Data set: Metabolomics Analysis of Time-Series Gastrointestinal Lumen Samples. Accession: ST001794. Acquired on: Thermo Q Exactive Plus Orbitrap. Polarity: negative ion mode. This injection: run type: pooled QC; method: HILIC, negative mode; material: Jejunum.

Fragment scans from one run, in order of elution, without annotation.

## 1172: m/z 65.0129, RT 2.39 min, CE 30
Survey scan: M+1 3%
# mass/charge,Relative intensity
64.0051,19
65.0129,999

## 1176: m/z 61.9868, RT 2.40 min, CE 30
# mass/charge,Relative intensity
61.9867,999

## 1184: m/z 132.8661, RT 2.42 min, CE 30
# mass/charge,Relative intensity
58.1401,14
81.9356,13
99.4043,12
113.2311,13
132.8661,999

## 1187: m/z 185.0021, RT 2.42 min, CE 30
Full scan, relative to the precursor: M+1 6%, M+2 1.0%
# mass/charge,Relative intensity
113.0228,999
117.0546,148
141.0536,207
167.0331,465

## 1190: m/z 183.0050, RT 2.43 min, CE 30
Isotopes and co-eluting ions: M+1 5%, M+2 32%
# mass/charge,Relative intensity
85.0389,447
112.9839,999
147.0283,564
165.0538,536

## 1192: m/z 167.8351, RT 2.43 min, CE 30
# mass/charge,Relative intensity
132.8661,999
167.8351,237

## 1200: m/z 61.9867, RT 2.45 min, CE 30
# mass/charge,Relative intensity
61.9867,999

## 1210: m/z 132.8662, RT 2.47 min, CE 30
# mass/charge,Relative intensity
53.9845,16
78.7443,15
132.8661,999

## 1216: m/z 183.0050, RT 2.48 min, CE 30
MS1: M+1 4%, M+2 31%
# mass/charge,Relative intensity
112.9839,999
128.1822,569

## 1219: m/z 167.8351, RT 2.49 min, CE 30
# mass/charge,Relative intensity
132.8661,999
167.8350,203

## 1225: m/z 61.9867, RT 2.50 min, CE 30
# mass/charge,Relative intensity
61.9867,999

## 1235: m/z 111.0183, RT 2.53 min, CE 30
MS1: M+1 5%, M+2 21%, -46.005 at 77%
# mass/charge,Relative intensity
55.1920,442
56.8919,389
66.1094,443
90.7569,424
111.0187,999

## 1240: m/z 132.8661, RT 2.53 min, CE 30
# mass/charge,Relative intensity
50.7456,13
94.9332,15
95.3463,14
132.8661,999

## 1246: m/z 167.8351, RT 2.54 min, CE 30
# mass/charge,Relative intensity
80.0490,40
132.8661,999
167.8351,220

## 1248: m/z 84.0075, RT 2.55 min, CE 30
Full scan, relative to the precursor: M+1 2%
# mass/charge,Relative intensity
50.9790,999
72.2185,931

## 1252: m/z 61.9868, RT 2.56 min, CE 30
# mass/charge,Relative intensity
61.9867,999

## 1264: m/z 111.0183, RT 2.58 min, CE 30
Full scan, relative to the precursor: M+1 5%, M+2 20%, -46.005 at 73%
# mass/charge,Relative intensity
50.9005,126
64.0542,167
67.0175,155
111.0185,999

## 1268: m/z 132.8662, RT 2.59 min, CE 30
# mass/charge,Relative intensity
50.9007,16
58.5154,15
86.1615,12
130.2557,15
132.8660,999

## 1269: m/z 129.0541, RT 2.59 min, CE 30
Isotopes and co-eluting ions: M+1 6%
# mass/charge,Relative intensity
63.6395,999
75.3149,868
84.9416,951
98.0646,830

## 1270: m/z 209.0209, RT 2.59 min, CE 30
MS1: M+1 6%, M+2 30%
# mass/charge,Relative intensity
61.4913,999

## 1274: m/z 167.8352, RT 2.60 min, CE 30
# mass/charge,Relative intensity
132.8661,999
167.8351,216

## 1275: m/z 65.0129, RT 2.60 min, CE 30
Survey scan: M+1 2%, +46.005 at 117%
# mass/charge,Relative intensity
64.0050,37
65.0129,999

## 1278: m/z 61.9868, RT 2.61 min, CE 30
# mass/charge,Relative intensity
61.9867,999

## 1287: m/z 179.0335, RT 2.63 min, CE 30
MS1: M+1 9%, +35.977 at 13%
# mass/charge,Relative intensity
135.0435,999
179.0336,308

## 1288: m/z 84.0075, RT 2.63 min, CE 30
# mass/charge,Relative intensity
60.3862,999
67.8908,838
77.8676,978

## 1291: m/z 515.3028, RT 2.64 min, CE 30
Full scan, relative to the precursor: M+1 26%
# mass/charge,Relative intensity
57.2553,20
57.2582,11
96.9583,13
198.5640,20
515.3026,999

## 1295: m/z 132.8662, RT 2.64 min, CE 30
# mass/charge,Relative intensity
63.0040,14
68.7521,13
80.8412,12
120.0885,13
121.6232,12
132.8661,999

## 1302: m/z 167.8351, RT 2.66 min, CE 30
# mass/charge,Relative intensity
132.8661,999
167.8353,215

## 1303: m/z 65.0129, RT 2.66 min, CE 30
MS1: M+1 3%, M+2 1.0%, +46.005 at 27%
# mass/charge,Relative intensity
60.5243,11
65.0129,999

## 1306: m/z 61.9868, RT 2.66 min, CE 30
# mass/charge,Relative intensity
61.9868,999
